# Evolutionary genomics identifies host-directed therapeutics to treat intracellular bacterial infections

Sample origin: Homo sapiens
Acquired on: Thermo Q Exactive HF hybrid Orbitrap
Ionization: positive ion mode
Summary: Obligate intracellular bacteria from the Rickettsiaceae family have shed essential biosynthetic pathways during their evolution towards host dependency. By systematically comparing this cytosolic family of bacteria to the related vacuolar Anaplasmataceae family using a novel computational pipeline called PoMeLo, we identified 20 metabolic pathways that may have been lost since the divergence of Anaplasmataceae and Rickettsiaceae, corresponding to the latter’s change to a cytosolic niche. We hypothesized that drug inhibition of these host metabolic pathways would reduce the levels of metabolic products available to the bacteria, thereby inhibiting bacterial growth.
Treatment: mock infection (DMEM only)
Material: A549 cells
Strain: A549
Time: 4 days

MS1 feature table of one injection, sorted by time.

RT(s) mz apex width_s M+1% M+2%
430 604.6020 1.0e6 5 59 -
430 616.5648 8.8e5 6 - -
430 740.6196 8.5e5 5 42 39
430 804.5886 7.9e5 6 59 -
431 824.6166 8.6e6 5 48 -
431 774.6381 4.9e6 6 48 -
431 830.6629 4.7e6 9 52 -
431 578.5876 3.3e6 5 41 11
431 849.6847 3.2e6 4 - -
431 877.6894 2.4e6 5 - -
431 842.7176 1.7e6 6 - -
431 808.6214 2.1e6 6 47 24
431 794.6087 8.5e5 6 - -
432 1293.8778 1.5e6 6 82 35
432 678.5507 9.0e5 5 - -
432 859.7314 8.5e5 5 - -
432 672.5927 7.4e6 5 45 13
432 655.5663 2.5e6 5 46 15
432 876.6456 8.4e5 6 62 -
432 846.6739 9.5e6 5 55 12
432 628.6031 8.3e6 5 50 12
432 826.6304 4.6e6 11 - -
432 876.6864 3.8e6 6 - -
432 1152.7986 3.0e6 5 80 33
433 823.6684 9.0e6 5 52 -
433 668.5956 6.4e6 6 50 12
433 629.5513 3.3e6 6 49 13
433 704.6668 2.8e6 5 46 11
433 747.7340 2.5e6 6 53 18
433 651.5326 1.9e6 5 - -
433 677.5475 1.7e6 5 - -
433 836.7006 1.1e6 5 65 -
433 822.5977 1.0e6 7 38 -
433 690.6514 9.0e5 5 35 -
433 796.6209 8.2e5 6 - -
433 698.6079 9.8e5 5 52 -
434 646.5781 6.7e6 5 44 12
434 650.5723 5.3e6 5 46 12
434 733.7188 3.2e6 6 54 16
434 655.5278 1.8e6 5 45 12
434 861.6426 8.0e5 12 - -
434 539.5601 9.8e5 5 23 -
434 652.5356 9.6e5 5 - -
435 822.6350 2.0e6 6 - -
435 858.7112 1.2e6 7 - -
435 785.6256 2.0e6 5 17 -
435 827.6327 1.4e6 13 - -
436 856.6790 7.3e6 8 49 -
436 538.5572 2.2e6 5 - -
436 848.6501 1.7e6 5 47 -
436 860.6398 1.3e6 13 - -
436 650.6080 1.6e6 6 48 -
437 801.6546 7.7e6 3 - -
437 799.6392 1.2e6 6 - -
437 921.7140 2.3e6 9 36 -
437 857.7179 9.8e5 6 - -
439 688.5875 8.0e6 5 52 -
439 920.7102 3.6e6 9 - -
439 796.6653 3.6e6 5 44 15
439 693.5434 3.0e6 5 43 -
439 798.6351 2.3e6 6 - -
439 851.6709 1.8e6 10 - -
439 853.6851 6.3e6 17 - -
439 836.6583 4.4e6 6 52 -
439 882.6944 2.9e6 7 63 15
439 1162.8184 9.5e5 5 79 31
439 855.6844 8.7e5 4 - -
439 634.6133 8.1e5 7 - -
439 670.5767 8.7e5 5 46 -
440 860.7213 3.6e6 5 52 17
440 622.5775 1.1e6 6 41 -
440 301.7887 8.2e5 6 - -
440 605.5503 8.4e5 7 55 -
441 782.6061 3.9e6 6 58 -
441 808.6218 1.8e6 5 54 -
441 886.7365 1.2e6 6 46 -
441 824.6492 9.5e6 6 49 -
441 529.4618 6.5e6 4 33 -
441 1136.8033 6.0e6 6 76 28
441 850.6672 3.4e6 9 - -
441 990.7451 1.1e6 5 65 22
441 694.5976 8.3e5 4 57 -
442 666.5666 7.7e6 4 42 -
442 638.6558 1.7e6 15 - -
442 704.6667 1.6e6 5 49 -
442 473.3991 1.5e6 4 - -
442 671.5216 1.5e6 4 69 15
442 812.6974 9.5e5 5 - -
442 628.6029 3.6e6 6 46 -
442 1158.7848 1.9e6 5 73 29
442 1153.8300 1.6e6 6 71 -
442 651.6514 1.2e6 6 - -
442 615.5803 1.1e6 5 63 -
443 747.7337 1.7e6 6 53 19
443 647.5625 1.4e6 6 - -
443 748.6815 1.3e6 6 - -
443 363.2892 1.1e6 5 28 -
443 626.5719 9.2e5 13 45 -
443 694.7185 7.0e6 6 50 13
443 668.5966 4.2e6 5 49 14
443 878.7003 2.9e6 8 60 -
443 733.7182 2.1e6 6 61 -
443 680.7029 7.3e6 6 53 13
443 764.5745 5.8e6 38 - -
443 666.6870 2.0e6 12 49 -
443 624.6414 1.3e6 18 54 -
443 786.6814 9.7e5 5 44 -
444 643.5276 4.0e6 5 47 -
444 685.5169 2.5e6 6 40 17
444 844.6530 1.4e6 4 60 -
444 1290.0742 8.3e5 4 88 43
445 695.5587 2.2e6 6 52 15
445 666.6386 1.8e6 6 - -
445 944.7106 1.3e6 7 - -
445 1316.0905 8.2e5 6 - -
447 945.7137 8.0e5 7 - -
447 650.6061 8.0e5 6 - -
447 677.5480 4.0e6 4 49 15
447 655.5664 3.5e6 5 44 12
447 857.7158 8.8e5 7 - -
447 634.6135 6.5e6 4 47 13
447 803.7017 4.9e6 4 61 18
447 820.6643 2.4e6 4 55 -
447 686.6060 1.9e6 4 51 28
447 656.5962 1.8e6 4 42 -
447 848.6884 1.7e6 8 62 -
447 780.5898 1.7e6 5 45 -
447 772.6582 1.0e6 7 46 -
447 693.5222 9.7e5 4 43 -
447 825.6920 9.1e5 6 - -
448 616.6044 2.0e6 4 37 -
448 653.5483 1.6e6 4 40 -
448 608.5981 1.2e6 5 - -
448 660.5910 1.2e6 3 42 -
448 721.7176 8.8e5 5 - -
448 648.5926 4.1e6 4 50 -
448 665.6271 2.6e6 4 - -
448 631.5658 2.0e6 5 50 14
448 652.5881 1.4e6 9 - -
449 863.6972 7.4e6 4 56 17
449 894.6941 6.2e6 6 60 -
449 638.6085 4.7e6 6 42 -
449 827.7025 4.1e6 5 - -
449 922.7178 1.2e6 4 - -
449 867.6647 1.1e6 10 - -
449 899.7654 9.1e5 3 - -
450 798.6817 6.8e6 5 50 17
450 902.7303 2.1e6 7 49 -
450 814.6310 1.4e6 10 - -
450 620.5975 2.4e6 11 56 -
450 1573.2970 2.3e6 4 104 70
450 900.6673 2.1e6 9 71 -
450 808.6213 2.1e6 5 61 -
451 831.7110 1.4e6 5 - -
451 809.2331 1.0e6 6 - -
451 816.6130 4.6e6 6 - -
451 873.7528 4.4e6 6 - -
451 816.6310 4.2e6 5 - -
451 301.7963 2.4e6 4 - -
451 815.3063 1.6e6 4 - -
451 976.7525 1.0e6 5 - -
451 1235.0384 1.0e6 4 - -
451 838.6344 9.2e5 5 - -
451 801.6859 9.2e5 7 - -
451 814.2236 8.7e5 3 - -
452 784.6220 9.0e6 10 59 -
452 974.7493 4.0e6 5 - -
452 1246.0318 1.3e6 4 - -
452 817.0201 2.7e6 4 57 -
452 814.3599 2.2e6 4 75 31
452 816.0725 1.2e6 6 61 -
453 818.6632 8.4e6 6 53 -
453 816.5872 1.6e6 7 - -
453 660.6304 1.0e6 7 - -
453 1234.5375 9.0e5 4 - -
453 822.2466 8.9e5 6 - -
453 691.6079 4.2e6 8 - -
453 975.7560 2.5e6 5 - -
453 874.7545 2.4e6 5 - -
453 1245.5291 1.7e6 3 - -
453 832.2405 9.3e5 4 - -
454 1484.2346 6.0e6 4 80 53
454 866.6610 2.6e6 10 - -
454 363.2894 2.5e6 6 29 -
454 853.6526 2.4e6 6 46 -
454 787.6396 1.3e6 10 - -
454 817.6160 1.2e6 6 - -
454 289.2524 1.2e6 6 - -
454 874.6543 1.1e7 7 58 -
454 301.7926 3.5e6 5 - -
454 820.7149 1.2e6 5 - -
454 1576.3121 1.1e6 6 - -
454 834.2405 8.5e5 3 - -
454 928.7478 3.1e6 5 59 -
454 814.6716 2.1e6 6 - -
455 690.6031 9.0e6 7 - -
455 854.7010 7.8e6 20 55 16
455 760.6209 5.6e6 7 51 13
455 685.5180 3.9e6 3 48 13
455 1224.0699 2.7e6 3 79 -
455 692.6128 2.2e6 6 46 -
455 748.6831 1.8e6 4 44 -
455 1316.0977 1.5e6 3 84 -
455 758.5701 1.1e6 6 - -
455 271.2421 9.9e5 4 - -
455 904.7147 8.4e5 4 - -
455 920.7107 1.0e7 6 63 -
455 892.6764 5.0e6 4 58 -
455 647.5610 4.8e6 5 52 16
455 786.6366 3.0e6 10 - -
455 790.6678 1.9e6 6 55 -
455 918.6914 1.9e6 3 56 -
455 954.7649 1.2e6 3 - -
455 946.7245 1.2e6 15 - -
455 695.5583 1.0e6 5 54 -
456 646.6131 6.3e6 5 49 -
456 634.6140 3.8e6 4 40 -
456 572.5613 2.4e6 4 40 -
456 716.6185 2.2e6 6 60 -
456 1250.0858 1.2e6 3 93 86
456 1000.7612 8.5e5 2 - -
456 537.5231 6.5e6 3 38 8
456 1132.0446 3.2e6 4 100 40
456 766.6560 1.5e6 6 55 -
456 1127.0880 1.5e6 3 88 -
457 686.6064 1.7e6 4 49 -
457 836.6926 1.7e6 6 - -
457 619.5057 8.1e5 4 - -
457 577.5170 1.1e7 4 39 7
457 1153.1048 2.4e6 4 86 39
457 652.5875 1.3e6 5 - -
457 1158.0600 6.5e6 4 81 33
457 313.2735 6.4e6 5 28 -
457 681.4837 1.6e6 18 - -
458 648.6287 8.3e6 6 43 10
458 852.6452 2.1e6 5 - -
458 929.8129 1.5e6 5 - -
458 915.7974 1.2e6 5 - -
458 742.6346 1.2e6 5 55 -
458 848.6876 9.7e5 7 57 -
458 1174.0528 8.0e5 3 69 -
458 666.6382 5.0e6 5 46 14
458 877.6512 8.2e5 4 - -
459 563.5399 9.9e6 5 47 8
459 614.5720 5.2e6 4 39 -
459 1179.1200 2.5e6 3 80 36
459 636.5928 1.5e6 4 43 -
459 264.2686 1.4e6 5 22 -
459 895.6977 1.2e6 7 - -
459 846.7184 1.2e6 4 34 -
459 792.6725 1.1e6 6 - -
459 236.1677 8.6e5 12 - -
459 674.6082 5.2e6 5 47 13
459 1184.0756 5.2e6 4 90 40
459 657.5814 1.9e6 4 56 13
459 684.6497 1.2e6 4 50 -
459 916.8007 7.9e5 5 - -
460 619.5282 4.1e6 5 42 11
460 1200.0707 2.1e6 4 72 37
460 780.6273 1.2e6 5 - -
460 817.6904 2.3e6 2 32 -
460 826.6321 1.8e6 6 56 -
460 679.5642 1.5e6 4 43 -
460 1150.8141 9.0e5 4 - -
460 624.5931 3.2e6 6 41 -
460 810.6383 2.0e6 13 57 -
460 589.5554 1.1e6 6 44 -
461 607.5663 3.7e6 6 42 8
461 629.5483 2.6e6 6 50 -
461 1210.0911 9.8e5 4 103 42
461 1226.0863 3.1e6 5 85 38
461 816.6900 3.0e6 2 - -
461 605.5461 1.8e6 9 43 -
462 1242.0811 9.1e5 3 89 -
462 339.2892 2.9e6 7 25 -
463 661.5171 2.1e6 5 45 17
463 1252.0997 1.7e6 4 86 47
463 367.3207 1.3e6 8 28 -
463 678.6035 9.6e6 5 47 13
463 671.5597 6.7e6 11 48 13
463 683.5589 4.3e6 4 47 -
463 1268.0962 2.6e6 4 88 42
463 1294.1081 1.4e6 4 100 48
463 724.6811 1.3e6 4 41 -
463 687.5335 9.0e5 11 44 -
464 647.4591 5.4e6 5 44 11
464 668.6105 1.9e6 10 23 -
464 631.5666 1.3e6 11 54 -
464 824.6891 1.0e6 7 - -
464 624.6398 9.6e5 14 - -
464 860.6956 3.2e6 5 55 22
464 665.6272 2.7e6 5 - -
464 1293.1627 2.3e6 3 68 37
464 844.7334 1.5e6 6 30 -
464 686.6091 1.1e6 5 45 -
464 850.6270 8.6e5 6 54 -
465 693.6869 8.3e5 6 - -
465 1320.1721 7.9e5 6 57 -
465 838.7136 7.5e6 5 57 16
465 706.6823 5.4e6 6 43 -
465 721.7180 1.9e6 5 55 -
465 692.6669 1.3e6 6 - -
465 652.6725 1.2e6 48 50 -
466 664.6240 5.5e6 5 - -
466 1318.2336 2.7e6 5 78 33
466 580.6031 2.5e6 5 42 10
466 646.6136 2.3e6 5 48 -
466 612.6080 9.4e5 5 48 -
466 735.7340 1.1e7 5 50 14
466 749.7498 9.9e6 6 51 13
466 803.6360 4.5e6 7 28 8
466 878.6631 2.9e6 6 48 19
466 264.2685 2.1e6 6 20 -
466 537.5361 1.8e6 50 38 -
466 1296.2508 8.9e5 4 85 50
467 1482.3017 1.5e6 5 - -
468 802.6326 8.9e6 8 - -
468 1292.2173 1.0e6 5 78 35
468 1076.7901 8.5e5 8 - -
468 1483.3121 1.7e6 4 - -
468 686.5826 1.0e6 6 - -
468 365.3049 8.5e5 5 - -
469 794.6869 4.5e6 6 64 18
469 604.6032 9.1e6 6 45 -
469 853.6515 4.7e6 5 55 -
469 653.6274 2.8e6 6 - -
469 634.6136 2.7e6 10 52 -
469 858.6934 2.1e6 12 - -
469 913.8176 8.1e5 6 56 -
470 644.5958 7.0e6 5 41 10
470 723.7339 2.6e6 6 52 -
470 709.7184 2.5e6 6 54 13
470 636.6290 1.7e6 6 46 -
470 733.7549 3.8e6 5 52 -
471 828.6857 1.0e7 7 - -
471 852.6483 9.1e6 5 - -
471 606.6190 7.8e6 5 48 -
471 652.6239 6.3e6 5 - -
471 719.7393 5.2e6 6 50 11
471 880.7163 3.0e6 7 - -
471 674.6076 2.2e6 6 49 -
471 654.6138 1.6e6 5 56 -
471 859.6968 1.4e6 9 - -
471 680.6666 1.4e6 6 50 -
471 690.6875 1.2e6 6 48 17
471 693.7230 1.7e6 5 71 15
471 707.7378 1.3e6 5 56 -
472 674.6451 6.7e6 6 49 11
472 696.6271 2.7e6 5 55 14
472 881.7196 1.7e6 7 - -
472 656.6343 1.7e6 6 52 -
472 761.7499 1.1e6 5 50 24
472 775.7658 1.1e6 5 46 18
472 884.7106 3.8e6 6 55 20
472 851.7005 2.9e6 4 49 -
472 922.7265 2.4e6 7 56 21
472 832.7220 9.7e5 4 - -
474 824.6922 1.2e6 10 - -
475 824.6156 1.0e6 6 54 -
476 804.6843 6.6e6 6 53 16
477 856.7156 8.4e6 7 55 12
477 842.7087 4.5e6 5 52 14
478 633.5824 2.0e6 5 49 10
478 651.6122 1.5e6 5 - -
478 859.7307 1.2e6 6 52 21
478 655.5642 3.2e6 5 43 10
478 864.6904 2.9e6 5 56 21
478 882.7313 1.8e6 7 58 -
478 852.6825 1.4e6 7 54 -
478 718.6349 1.0e6 11 50 -
479 650.6088 3.0e6 5 - -
480 651.6481 1.0e6 6 - -
480 814.7142 8.9e5 5 - -
480 676.6242 8.5e5 7 53 -
482 692.6194 5.7e6 6 50 13
482 697.5749 4.3e6 5 47 12
482 836.6950 7.9e5 5 61 -
482 624.6371 1.3e6 13 45 12
483 922.7264 2.1e6 7 64 -
483 907.2607 1.4e6 4 - -
483 706.6825 1.3e6 6 44 -
483 800.6895 1.1e6 6 52 15
484 670.6114 4.3e6 5 48 -
484 735.7343 1.8e6 6 62 -
484 808.6199 8.9e5 6 58 -
484 630.6188 2.6e6 6 56 -
484 749.7499 2.3e6 6 54 -
484 812.6537 1.7e6 7 54 18
484 908.2589 1.4e6 5 50 27
485 786.6377 4.0e6 7 51 -
485 684.6271 2.1e6 5 45 12
485 906.2600 1.7e6 4 - -
486 662.6451 4.6e6 6 53 13
486 744.6509 9.6e5 5 52 15
486 763.7654 9.0e5 5 53 15
486 644.6345 1.4e6 6 41 -
486 692.6561 1.2e6 5 44 -
486 896.7083 1.1e6 8 - -
486 816.6478 1.0e6 12 56 22
486 1028.7893 9.4e5 9 - -
